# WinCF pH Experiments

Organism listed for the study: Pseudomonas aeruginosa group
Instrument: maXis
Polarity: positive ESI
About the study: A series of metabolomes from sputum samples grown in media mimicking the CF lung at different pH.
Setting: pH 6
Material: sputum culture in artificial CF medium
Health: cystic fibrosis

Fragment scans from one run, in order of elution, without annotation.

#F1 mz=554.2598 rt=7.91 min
**Vs (>50%)** 554.259
**S (15-50%)** 301.146; 410.368; 419.186; 485.297
**M (4-15%)** 111.077; 124.085; 137.085; 140.148; 142.948; 150.094; 164.944; 175.053; 177.084; 206.058; 207.221; 223.067; 264.258; 276.230; 279.151; 282.272; 303.184; 327.339; 328.080; 357.068; 361.303; 389.301; 392.350; 417.080; 420.189; 458.787; 467.354; 479.412; 487.515; 546.110; 552.030

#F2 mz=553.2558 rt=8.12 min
**Vs (>50%)** 553.258
**S (15-50%)** 184.072; 301.211; 313.206; 331.219; 419.180
**M (4-15%)** 98.984; 119.085; 133.087; 155.014; 155.183; 165.902; 178.841; 189.102; 195.122; 203.124; 207.003; 227.159; 262.049; 269.212; 285.010; 300.080; 301.141; 314.202; 333.245; 335.212; 341.103; 380.239; 384.355; 402.367; 405.166; 426.190; 432.211; 439.239; 493.362; 550.485

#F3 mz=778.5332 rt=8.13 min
**Vs (>50%)** 184.072
**S (15-50%)** 520.506; 553.268; 595.477; 719.463
**M (4-15%)** 120.111; 138.055; 146.985; 186.076; 186.099; 204.086; 204.125; 221.146; 224.009; 244.809; 250.174; 264.264; 264.293; 277.215; 282.282; 307.223; 331.114; 335.222; 354.309; 366.143; 408.313; 439.223; 452.274; 455.314; 496.287; 519.260; 521.446; 596.473; 603.546; 758.575; 776.574

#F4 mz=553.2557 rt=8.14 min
**Vs (>50%)** 553.258
**S (15-50%)** 133.085; 155.008; 223.067; 225.050; 226.040; 266.996; 285.009; 299.060; 301.209; 313.210; 341.315; 355.068; 356.071; 419.184
**M (4-15%)** 125.094; 135.081; 171.098; 173.125; 175.094; 177.094; 193.183; 227.023; 236.116; 243.047; 245.017; 271.273; 285.103; 286.021; 287.313; 296.753; 300.069; 331.273; 343.268; 404.918; 446.098

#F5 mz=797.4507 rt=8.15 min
**Vs (>50%)** 204.086
**S (15-50%)** 266.170; 366.140; 408.305; 528.185; 536.494; 621.605
**M (4-15%)** 107.963; 114.100; 116.076; 138.054; 140.876; 169.211; 186.077; 243.054; 247.243; 332.254; 350.146; 367.134; 374.735; 425.322; 512.192; 518.491; 522.403; 536.596; 553.249; 590.574; 602.591; 620.600; 666.430; 726.547; 735.438; 782.659; 793.414; 794.522; 795.537

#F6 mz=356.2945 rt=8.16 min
**Vs (>50%)** 356.293
**M (4-15%)** 105.071; 109.108; 113.078; 124.082; 124.996; 125.129; 129.069; 135.118; 138.141; 141.126; 145.109; 148.108; 149.140; 159.063; 161.980; 166.168; 171.078; 173.132; 186.088; 190.172; 191.111; 192.109; 201.092; 205.194; 227.084; 254.208; 264.241; 268.299; 277.076; 308.230; 313.195; 314.205; 320.231; 331.212; 354.278

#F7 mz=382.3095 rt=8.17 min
**Vs (>50%)** 382.310
**S (15-50%)** 161.039
**M (4-15%)** 70.955; 91.051; 93.076; 101.041; 110.103; 115.078; 135.079; 135.116; 144.012; 147.082; 148.120; 159.020; 159.081; 160.068; 172.078; 197.131; 199.163; 215.173; 223.165; 225.087; 226.156; 256.177; 269.988; 270.190; 281.227; 298.220; 298.254; 309.292; 310.107; 322.133; 331.213; 333.382; 339.357; 344.289

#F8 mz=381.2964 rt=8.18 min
**Vs (>50%)** 110.103; 117.048; 121.098; 137.131; 144.012; 144.077; 149.137; 150.069; 153.096; 160.071; 161.038; 172.069; 189.167; 191.064; 228.143; 234.226; 248.047; 250.083; 253.100; 263.240; 270.325; 284.198; 284.222; 298.268; 304.199; 312.214; 314.727; 331.212; 343.222
**S (15-50%)** 107.077; 135.116; 159.069; 199.109; 240.279; 268.165; 310.257

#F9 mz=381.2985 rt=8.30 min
**Vs (>50%)** 76.908; 95.087; 105.071; 109.100; 111.082; 116.072; 133.097; 142.075; 147.120; 168.039; 170.997; 172.109; 173.004; 174.993; 189.014; 198.132; 199.037; 199.152; 211.151; 227.099; 267.232; 268.172; 296.127; 302.157; 302.236; 307.219; 322.158; 335.127; 335.291; 336.150; 339.218; 349.272; 357.235; 362.266; 363.372; 364.399

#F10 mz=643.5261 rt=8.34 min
**Vs (>50%)** 284.294; 643.523
**S (15-50%)** 285.298; 286.312
**M (4-15%)** 139.108; 206.052; 212.166; 231.101; 239.067; 249.044; 268.302; 269.274; 271.156; 271.218; 282.175; 283.111; 284.337; 285.137; 287.310; 297.284; 305.228; 311.288; 327.227; 339.286; 341.303; 349.016; 357.233; 359.211; 360.290; 360.404; 381.787; 403.224; 427.307; 497.333; 562.201; 582.386

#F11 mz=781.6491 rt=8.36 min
**Vs (>50%)** 423.343
**S (15-50%)** 184.071
**M (4-15%)** 125.001; 148.983; 197.143; 204.088; 208.979; 218.919; 256.811; 281.848; 297.127; 307.265; 310.307; 355.665; 366.143; 379.163; 379.232; 381.295; 382.305; 385.241; 414.215; 418.344; 421.292; 422.317; 423.287; 423.428; 424.348; 425.348; 426.350; 451.280; 467.260; 473.221; 485.069; 590.575; 678.633; 725.573

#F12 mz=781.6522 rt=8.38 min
**Vs (>50%)** 423.346
**S (15-50%)** 424.348
**M (4-15%)** 381.299; 382.301; 385.235; 423.463; 425.345; 725.556
